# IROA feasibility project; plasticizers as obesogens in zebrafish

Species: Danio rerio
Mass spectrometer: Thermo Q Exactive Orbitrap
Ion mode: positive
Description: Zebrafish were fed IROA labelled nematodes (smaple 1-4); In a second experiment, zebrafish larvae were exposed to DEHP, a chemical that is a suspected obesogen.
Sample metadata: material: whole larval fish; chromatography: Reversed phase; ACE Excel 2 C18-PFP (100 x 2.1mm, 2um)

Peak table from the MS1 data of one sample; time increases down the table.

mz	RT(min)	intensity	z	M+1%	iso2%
90.507	13.43	3.7e4	-	-	-
85.076	13.43	4.3e4	-	-	-
89.507	13.44	5.2e4	-	-	-
200.201	13.45	1.2e5	1	17	-
396.332	13.45	1.2e5	1	22	-
401.287	13.46	3.6e4	-	-	-
378.212	13.46	6.9e4	1	19	-
383.168	13.46	4.3e4	-	-	-
301.215	13.47	8.4e4	1	20	-
247.226	13.48	8.4e4	1	18	-
79.018	13.48	9.1e4	-	-	-
85.101	13.48	3.7e4	-	-	-
269.209	13.48	1.6e5	1	16	-
182.190	13.48	5.2e4	-	-	-
398.760	13.49	3.8e4	-	-	-
185.153	13.51	1.2e5	1	12	-
249.184	13.51	8.5e4	1	16	-
79.018	13.51	8.0e4	-	-	-
167.143	13.51	4.9e4	-	-	-
211.169	13.51	3.9e4	-	-	-
335.278	13.52	2.9e5	1	19	-
357.260	13.52	2.2e5	1	18	-
181.065	13.52	4.0e4	-	-	-
355.223	13.52	7.1e4	1	24	-
89.507	13.52	5.0e4	-	-	-
167.034	13.55	2.9e5	1	10	-
79.018	13.55	7.9e4	-	-	-
155.070	13.56	6.7e4	-	-	-
322.295	13.57	4.3e4	-	-	-
149.059	13.58	1.7e5	1	12	-
315.122	13.58	6.6e4	1	30	-
322.271	13.58	8.0e4	1	20	-
282.279	13.58	7.5e4	1	18	-
79.018	13.58	7.5e4	-	-	-
336.311	13.58	4.7e4	1	21	-
332.148	13.58	4.7e4	1	23	-
229.143	13.58	7.0e4	-	-	-
430.889	13.59	8.7e4	-	-	-
70.013	13.59	8.1e4	-	-	-
432.885	13.59	6.9e4	-	-	-
